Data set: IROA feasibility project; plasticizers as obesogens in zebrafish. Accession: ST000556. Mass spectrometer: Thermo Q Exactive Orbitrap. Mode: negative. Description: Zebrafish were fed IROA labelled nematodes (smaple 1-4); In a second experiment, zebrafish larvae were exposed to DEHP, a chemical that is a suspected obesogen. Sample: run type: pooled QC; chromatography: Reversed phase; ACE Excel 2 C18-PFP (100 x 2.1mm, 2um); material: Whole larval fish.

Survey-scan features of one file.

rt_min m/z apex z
0.05 136.026 1.4e6 -
0.06 82.954 6.5e5 -
0.06 160.842 2.6e6 -
0.06 162.839 2.2e6 1
0.06 112.985 5.4e6 1
0.06 180.900 2.0e6 1
0.06 170.870 1.5e6 1
0.06 136.910 1.0e6 -
0.06 126.881 8.8e5 -
0.06 102.957 8.1e5 -
0.06 258.915 7.1e5 1
0.07 190.928 9.0e6 1
0.07 146.939 8.4e6 1
0.07 336.859 1.4e6 1
0.07 102.948 1.2e6 1
0.07 308.863 1.2e6 1
0.07 187.929 7.7e5 -
0.07 326.829 6.0e5 1
0.08 88.003 9.7e5 -
0.08 83.025 5.9e5 -
0.17 100.004 7.2e5 -
0.38 89.991 6.6e5 -
0.54 88.988 2.9e7 -
0.54 116.983 2.7e6 -
0.54 200.965 1.5e6 -
0.54 110.970 9.4e5 -
0.59 290.947 1.4e6 1
0.59 158.979 6.1e6 -
0.59 156.963 2.1e6 -
0.59 306.926 1.4e6 1
0.59 200.953 9.6e5 1
0.59 218.946 9.0e5 1
0.59 262.936 6.8e5 1
0.59 286.920 5.8e5 1
0.59 172.940 5.8e5 1
0.59 146.961 8.8e5 1
0.60 160.976 8.5e5 -
0.60 174.956 5.8e6 1
0.60 288.936 1.9e6 1
0.60 159.979 7.5e5 -
0.60 304.914 7.1e5 -
0.60 130.984 7.0e5 -
0.61 272.959 1.5e6 1
0.61 314.335 8.2e5 1
0.61 299.859 1.7e6 1
0.61 269.854 1.3e6 -
0.61 274.352 6.7e5 -
0.62 178.978 8.6e5 -
0.62 242.943 1.3e6 1
0.62 200.965 3.8e6 1
0.62 226.966 2.1e6 1
0.62 110.970 1.7e6 1
0.62 312.942 7.9e5 1
0.62 310.930 6.6e5 1
0.63 156.975 2.1e6 1
0.63 362.940 1.7e6 1
0.63 294.953 1.5e6 1
0.63 378.919 7.4e5 1
0.63 246.944 1.1e6 -
0.63 91.003 2.2e6 -
0.64 314.933 1.2e6 1
0.64 96.960 2.5e6 -
0.64 254.916 1.2e6 -
0.64 164.947 9.8e5 -
0.64 186.930 8.5e5 -
0.64 322.904 6.7e5 1
0.64 384.936 5.5e6 1
0.64 452.921 4.3e6 1
0.64 520.909 2.9e6 1
0.64 588.895 2.0e6 1
0.64 656.882 1.1e6 1
0.64 604.874 8.7e5 1
0.64 724.872 7.6e5 1
0.64 672.856 6.0e5 1
0.65 112.985 4.4e7 1
0.65 248.960 1.5e7 1
0.65 316.946 1.0e7 1
0.65 180.972 7.7e6 1
0.65 468.896 1.3e6 1
0.65 332.921 1.1e6 1
0.65 536.884 1.1e6 1
0.65 400.910 9.3e5 1
0.65 264.934 8.4e5 1
0.65 578.870 6.2e5 -
0.65 128.959 6.1e5 -
0.65 306.918 4.4e6 1
0.65 374.908 2.0e6 -
0.65 442.892 1.3e6 -
0.65 510.879 8.7e5 -
0.65 376.904 6.3e5 -
0.65 500.855 6.1e5 -
0.66 238.931 5.1e6 1
0.66 296.889 3.5e6 1
0.66 170.944 2.3e6 -
0.66 364.879 1.2e6 -
0.66 366.873 8.0e5 -
0.66 172.941 7.9e5 -
0.66 432.864 7.0e5 -
0.66 228.903 3.5e6 1
0.66 354.849 1.0e6 -
0.66 356.846 9.7e5 -
0.66 286.862 3.6e6 1
0.66 290.855 1.2e6 -
0.66 346.817 1.1e6 -
0.66 344.819 9.2e5 -
0.67 278.830 6.3e6 1
0.67 276.832 4.7e6 -
0.67 218.874 3.7e6 -
0.67 220.871 3.4e6 -
0.67 80.974 2.5e6 -
0.67 158.979 2.3e6 1
0.67 452.706 7.2e5 -
0.67 282.823 6.6e5 -
0.67 336.788 1.6e6 -
0.67 334.792 9.4e5 -
0.67 560.591 6.8e5 -
0.67 454.704 6.5e5 -
0.68 266.803 8.1e6 -
0.68 324.763 1.2e6 -
0.68 338.784 1.0e6 -
0.68 330.754 8.6e5 -
0.68 444.675 7.3e5 -
0.68 214.837 6.9e5 -
0.68 462.647 6.9e5 -
0.68 384.718 6.8e5 -
0.68 580.559 6.4e5 -
0.68 94.924 3.4e7 -
0.68 268.800 1.3e7 -
0.68 270.799 8.2e6 -
0.68 210.842 6.9e6 -
0.68 96.922 5.8e6 -
0.68 212.839 3.2e6 -
0.68 272.794 2.7e6 -
0.68 326.759 2.3e6 -
0.68 328.757 1.8e6 -
0.68 578.562 9.6e5 -
0.68 576.567 9.3e5 -
0.68 468.679 7.3e5 -
0.68 340.736 7.2e5 -
0.68 574.570 6.8e5 -
0.68 386.716 6.7e5 -
0.68 442.676 6.7e5 -
0.68 92.928 5.1e7 -
0.68 150.887 9.4e6 -
0.68 152.884 9.1e6 -
0.68 284.775 6.0e6 -
0.68 208.846 5.2e6 -
0.68 286.773 4.0e6 -
0.68 282.778 3.8e6 -
0.68 154.881 3.1e6 -
0.68 226.816 2.2e6 -
0.68 342.734 1.5e6 -
0.68 288.768 1.4e6 -
0.68 344.731 1.2e6 -
0.68 228.813 1.1e6 -
0.68 168.858 1.0e6 -
0.68 460.648 1.0e6 -
0.68 458.652 8.5e5 -
0.68 592.537 8.0e5 -
0.68 470.678 7.8e5 -
0.68 402.689 7.7e5 -
0.68 400.690 7.6e5 -
0.68 518.605 6.8e5 -
0.68 594.534 6.6e5 -
0.68 360.704 5.9e5 -
0.69 108.902 7.9e6 -
0.69 110.899 6.0e6 -
0.69 224.819 1.6e6 -
0.69 300.748 1.1e6 -
0.69 166.860 1.0e6 -
0.69 352.761 1.0e6 -
0.69 302.746 8.8e5 -
0.69 298.752 6.6e5 -
0.69 350.765 6.1e5 -
0.69 296.800 1.3e6 -
0.69 354.759 7.4e5 -
0.69 294.804 2.6e6 -
0.69 160.915 2.2e6 -
0.69 292.806 1.9e6 -
0.69 236.845 1.1e6 -
0.69 222.868 1.1e6 -
0.69 234.847 1.0e6 -
0.69 172.022 5.9e5 -
0.70 102.956 1.9e7 1
0.70 112.985 1.4e7 1
0.70 162.913 1.4e6 -
0.70 222.050 1.3e6 -
0.70 118.931 1.3e6 -
0.70 304.833 1.1e6 -
0.70 302.836 9.9e5 -
0.70 248.960 8.5e5 -
0.70 180.972 8.2e5 -
0.70 362.792 5.9e5 -
0.70 238.931 1.4e6 -
0.70 296.889 1.3e6 -
0.70 170.944 1.2e6 -
0.70 298.886 8.6e5 -
0.70 120.928 5.8e5 -
0.70 88.988 1.6e6 -
0.70 213.049 7.0e5 -
0.71 179.056 1.6e7 1
0.71 225.062 5.9e6 -
0.71 89.024 4.3e6 -
0.71 161.045 2.7e6 -
0.71 113.024 2.2e6 -
0.71 119.035 2.2e6 -
0.71 101.024 1.8e6 -
0.71 143.035 1.6e6 -
0.71 71.013 8.9e5 -
0.71 181.072 8.6e5 -
0.71 186.039 7.8e5 -
0.71 131.035 6.6e5 -
0.71 154.062 1.3e7 1
0.71 118.051 1.2e7 1
0.71 298.113 2.3e6 -
0.71 104.035 1.0e6 -
0.71 168.078 6.2e5 -
0.71 131.046 7.3e5 -
0.71 212.020 6.9e5 -
0.72 203.021 3.0e6 1
0.72 262.975 1.1e6 1
0.72 146.946 1.0e6 -
0.72 318.938 7.0e5 -
0.72 320.934 7.0e5 -
0.72 181.966 4.2e6 -
0.72 183.962 1.4e6 -
0.72 239.924 8.1e5 -
0.72 281.004 6.2e5 1
0.72 215.360 5.8e5 -
0.73 124.007 1.3e7 1
0.73 80.974 5.5e6 1
0.73 213.018 3.0e6 -
0.73 177.041 1.3e6 -
0.73 175.025 1.1e6 -
0.73 193.035 1.1e6 -
0.73 159.030 9.5e5 -
0.73 221.030 9.0e5 -
0.73 178.048 8.6e5 -
0.73 145.061 2.5e7 1
0.73 325.124 9.1e5 1
0.73 219.045 8.3e5 -
0.73 215.033 2.2e8 1
0.73 181.038 8.2e5 -
0.73 127.051 6.1e5 -
0.73 367.104 1.0e7 1
0.73 223.045 8.4e6 1
0.73 260.979 3.1e6 1
0.73 366.108 2.7e6 -
0.73 258.982 2.3e6 1
0.73 195.051 2.1e6 -
0.73 132.030 9.3e5 -
0.74 124.991 1.7e6 -
0.74 80.916 1.1e6 -
0.74 353.088 8.5e5 1
0.74 129.019 8.4e5 -
0.74 78.918 1.0e6 -
0.74 269.051 6.8e5 -
0.74 242.051 1.2e6 1
0.74 91.003 1.1e6 -
0.75 277.037 1.1e7 1
0.75 276.041 2.9e6 -
0.75 295.047 2.2e6 1
0.75 219.033 2.2e6 1
0.75 241.029 7.6e5 1
0.75 131.998 7.2e5 -
0.75 177.002 6.0e5 -
0.75 132.995 2.9e6 1
0.75 225.986 7.1e5 -
0.75 204.005 1.5e6 1
0.76 146.046 1.7e7 1
0.76 323.079 7.5e6 1
0.76 292.073 3.9e6 1
0.76 165.040 3.5e6 1
0.76 322.082 2.0e6 -
0.76 242.080 1.6e6 1
0.76 203.067 1.2e6 -
0.76 128.035 6.1e5 -
0.76 225.062 1.3e6 1
0.76 256.059 9.0e5 -
0.76 163.025 5.8e5 -
0.76 279.053 2.0e6 1
0.76 233.011 1.1e6 1
0.76 189.021 1.0e6 1
0.77 135.030 3.1e7 1
0.77 174.088 7.3e6 1
0.77 179.056 6.9e6 1
0.77 210.065 1.2e6 -
0.77 232.046 8.5e5 1
0.77 346.089 7.1e5 1
0.77 131.082 1.3e6 1
0.77 302.100 6.1e5 1
0.78 164.039 2.2e6 -
0.78 126.905 1.2e6 -
0.79 200.965 2.2e6 1
0.79 110.970 1.4e6 -
0.79 161.009 1.8e6 1
0.80 157.037 2.6e6 1
0.80 152.002 6.0e5 -
0.81 313.065 3.4e6 1
0.81 403.060 9.1e5 1
0.81 199.037 9.0e6 1
0.81 82.954 7.0e5 -
0.82 207.051 1.1e6 1
0.82 209.066 1.2e7 1
0.82 191.056 2.1e6 1
0.82 152.986 7.2e5 -
0.82 105.019 5.1e6 1
0.82 132.030 7.8e5 -
0.82 110.975 5.9e5 -
0.83 394.182 1.5e6 1
0.83 686.272 9.9e5 1
0.84 149.046 2.0e6 1
0.84 114.056 6.8e5 1
0.84 291.601 5.8e5 1
0.85 75.008 5.8e5 -
0.86 605.157 2.7e6 1
0.86 220.939 7.3e5 1
0.87 215.067 3.2e6 1
0.88 343.995 1.1e7 1
0.88 341.998 6.4e5 -
0.88 607.129 9.4e5 1
0.88 307.079 6.7e5 1
0.88 315.042 1.4e7 1
0.88 161.009 8.7e5 1
0.89 130.062 8.8e5 -
0.89 88.040 6.6e5 -
0.89 335.048 1.4e6 -
0.90 291.084 2.0e8 1
0.90 254.982 3.2e6 1
0.90 335.073 2.1e6 1
0.90 583.175 1.1e6 1
0.90 352.997 1.7e6 1
0.90 356.993 6.5e5 1
0.91 163.025 1.1e6 1
0.92 91.003 2.4e6 -
0.92 247.093 7.8e5 1
0.93 112.051 1.0e6 -
0.94 177.041 1.8e6 1
0.94 458.107 6.4e5 1
0.94 166.018 2.1e6 1
0.95 119.035 2.5e6 1
0.95 744.282 1.3e6 1
0.95 452.190 3.1e6 1
0.96 206.103 2.8e6 1
0.96 250.093 1.4e6 1
0.96 146.082 1.0e6 1
0.96 340.089 8.3e5 1
1.00 89.991 7.1e5 -
1.04 133.014 6.3e6 1
1.06 174.956 9.1e5 1
1.08 146.046 1.4e6 1
1.09 369.005 1.7e6 1
1.09 191.020 1.5e6 1
1.10 184.059 7.1e5 1
1.10 116.071 3.8e6 1
1.10 112.985 3.0e6 1
1.11 200.965 1.8e6 1
1.11 110.970 1.1e6 -
1.11 220.939 9.2e5 1
1.12 119.035 7.4e6 1
1.17 88.988 4.2e7 1
1.17 116.035 3.3e6 1
1.17 186.046 2.0e6 -
1.17 187.041 7.7e6 -
1.17 146.082 7.2e5 -
1.18 263.008 7.5e5 -
1.18 91.003 2.2e6 -
1.18 307.035 8.4e5 -
1.19 201.001 1.0e6 -
1.20 118.998 8.4e5 -
1.21 87.008 4.0e6 -
1.21 179.056 1.7e6 1
1.21 89.024 5.8e8 1
1.21 133.014 3.2e7 1
1.21 201.038 6.8e6 -
1.21 177.040 4.6e6 1
1.21 71.013 8.3e5 -
1.21 149.009 1.9e6 -
1.21 193.035 6.8e5 -
1.21 117.019 6.3e5 -
1.21 85.004 6.1e5 -
1.22 189.033 6.6e5 -
1.26 254.982 5.9e5 1
1.26 157.011 8.9e5 -
1.26 133.050 1.3e6 1
1.26 187.072 6.7e5 1
1.35 133.051 7.2e5 1
1.36 111.020 8.8e5 1
1.37 220.939 6.4e5 1
1.38 148.044 3.2e6 1
1.41 243.061 3.0e6 1
1.49 147.030 3.1e6 1
1.59 129.019 5.8e6 1
1.60 173.986 1.7e6 1
1.68 174.956 1.1e6 -
1.71 89.991 8.0e5 -
1.71 160.061 5.8e5 1
1.74 196.022 9.2e5 1
1.74 240.012 6.0e5 1
1.75 279.060 6.7e5 1
